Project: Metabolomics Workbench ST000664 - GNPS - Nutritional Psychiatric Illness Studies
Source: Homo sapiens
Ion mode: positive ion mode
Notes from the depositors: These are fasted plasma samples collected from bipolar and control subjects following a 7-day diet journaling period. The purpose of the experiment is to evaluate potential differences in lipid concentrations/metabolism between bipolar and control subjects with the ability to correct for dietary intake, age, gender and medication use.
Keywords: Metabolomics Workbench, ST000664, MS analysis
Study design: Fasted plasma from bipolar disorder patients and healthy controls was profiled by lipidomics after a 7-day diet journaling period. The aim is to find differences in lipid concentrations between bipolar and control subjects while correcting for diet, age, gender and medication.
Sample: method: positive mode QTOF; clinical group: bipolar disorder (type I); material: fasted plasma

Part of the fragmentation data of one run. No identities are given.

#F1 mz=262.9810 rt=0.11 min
262.9805|100  203.1139|28  203.0760|63  195.0365|63  180.9754|23  143.0570|42  143.0206|64  104.9931|56  101.0079|31  82.9972|47

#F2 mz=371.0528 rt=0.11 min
371.0581|68  329.0097|34  310.9692|40  310.9605|12  310.9145|8  268.2698|7  195.0358|100  116.9701|21  116.9635|24  59.0617|65

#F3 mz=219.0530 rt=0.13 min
159.0257|26  158.9886|24  98.9712|100  54.9858|6

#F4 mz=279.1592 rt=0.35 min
219.0799|6  219.0441|20  219.0062|8  201.0369|69  176.9995|6  173.0424|6  159.0250|37  158.9893|67  149.0164|45  98.9713|100

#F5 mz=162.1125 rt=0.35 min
145.0256|6  103.0348|100  102.0869|50  85.0251|70  60.0808|62  59.0724|9  58.0645|26  57.0331|18

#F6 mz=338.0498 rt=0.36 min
285.0506|17  220.0295|20  214.8314|6  179.0621|5  179.0393|94  177.0424|100  174.8493|5  88.0644|16  73.0341|5  71.0394|11

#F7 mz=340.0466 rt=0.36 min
323.1087|27  323.0966|49  286.7744|100  279.1076|79  181.0408|41  179.0392|90  177.0438|48  176.0641|32  112.8962|73  107.0898|13

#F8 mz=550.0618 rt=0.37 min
467.9721|41  467.7588|35  443.7092|28  388.7091|25  295.8856|23  292.8853|30  270.8226|29  268.8293|34  114.8933|45  112.8965|100

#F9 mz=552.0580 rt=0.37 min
469.7506|47  453.7909|68  372.0240|45  320.7310|30  318.7135|30  302.7470|31  294.8701|65  292.8717|48  114.8919|64  112.8960|100

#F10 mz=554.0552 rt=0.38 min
471.7583|32  455.8124|24  404.7299|26  322.7118|23  306.7465|36  292.8700|38  270.8252|42  268.8287|33  114.8937|56  112.8955|100

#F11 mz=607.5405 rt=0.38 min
296.8781|38  294.8662|39  293.8857|36  292.8716|57  278.8950|46  270.8314|62  260.7611|53  136.9400|60  114.8949|100  112.8935|100

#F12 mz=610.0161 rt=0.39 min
316.9191|33  294.8731|96  292.8773|100  276.9047|34  270.8317|49  268.8307|31  234.9164|28  136.9408|50  114.8942|65  112.8967|100

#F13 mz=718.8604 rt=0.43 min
718.8553|91  620.8928|45  554.8676|37  538.8856|48  456.8798|51  300.9486|30  292.8743|100  276.9015|54  218.9412|24  112.8959|30

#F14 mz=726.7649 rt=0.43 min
628.8034|38  562.9341|86  546.9566|66  546.7916|55  480.9215|36  464.9472|70  316.9209|36  300.9474|91  292.8750|100  284.9696|42

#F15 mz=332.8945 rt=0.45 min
332.8933|19  234.9176|75  136.9402|100

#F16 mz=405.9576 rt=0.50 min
405.9590|80  389.1836|6  367.9947|5  361.9490|6  346.0197|100  302.0434|4  302.0250|9  284.0162|9

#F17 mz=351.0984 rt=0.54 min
269.0081|39  252.9409|37  252.9151|9  217.0248|9  186.9949|40  112.8950|100  94.9330|6

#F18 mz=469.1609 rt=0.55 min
469.1621|100  467.6603|2  452.3639|4  452.1779|3  408.9734|2  406.9609|5  371.1094|3  326.9333|2  326.8644|2  275.1258|2

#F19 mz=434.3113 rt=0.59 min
434.3130|82  417.2188|100  283.1451|7  282.1419|4  136.0841|10  135.0809|14  121.0929|6  120.0897|24  119.0864|39  59.0628|12

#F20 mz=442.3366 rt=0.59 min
442.3379|77  425.3112|100  405.9630|23  405.9436|7  367.2696|9  233.1741|7  195.0350|5  175.1315|18  117.0903|17  59.0517|8

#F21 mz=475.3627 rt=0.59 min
475.3612|100  376.2592|77  100.1140|8  60.0657|4  59.0624|21

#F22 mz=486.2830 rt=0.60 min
486.2819|100  469.3458|20  469.3189|8  451.3365|9  451.3033|4  433.3250|10  415.3226|4  387.3175|4  133.0902|3  100.1138|23

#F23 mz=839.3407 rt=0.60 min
839.3356|14  453.1678|100  425.1341|30

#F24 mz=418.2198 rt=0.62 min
418.2198|100  401.2928|14  401.2843|10  401.1941|12  401.1642|4  383.2203|7  383.1802|4  365.3133|5  120.0909|40  119.0847|53

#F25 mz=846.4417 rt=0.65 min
846.4377|17  432.2363|44  415.2099|100  281.1385|8  119.0862|12

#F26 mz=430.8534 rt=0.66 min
414.1905|5  368.9990|5  297.1625|23  297.1284|5  279.1299|18  237.0874|100  195.0433|71  133.0634|74  120.0907|12  119.0875|15

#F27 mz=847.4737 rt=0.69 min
433.2425|45  432.2385|44  416.2166|97  415.2123|100  281.1395|8  135.0816|5  119.0871|16

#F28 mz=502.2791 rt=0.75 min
502.2803|100  500.6725|1  449.3575|1  415.2096|27  281.1395|2  135.0814|3  119.0862|13  88.0773|27

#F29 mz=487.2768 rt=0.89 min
487.2813|100  469.3878|2  469.3449|1  469.3241|1  434.3578|3  433.3594|1  427.0118|6  195.0374|1  73.0773|3  59.0631|16

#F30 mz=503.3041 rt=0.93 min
486.3759|23  468.3784|49  416.2184|80  415.2085|29  317.2638|21  282.2509|23  281.2446|22  119.0847|43  89.0778|19  88.0764|100
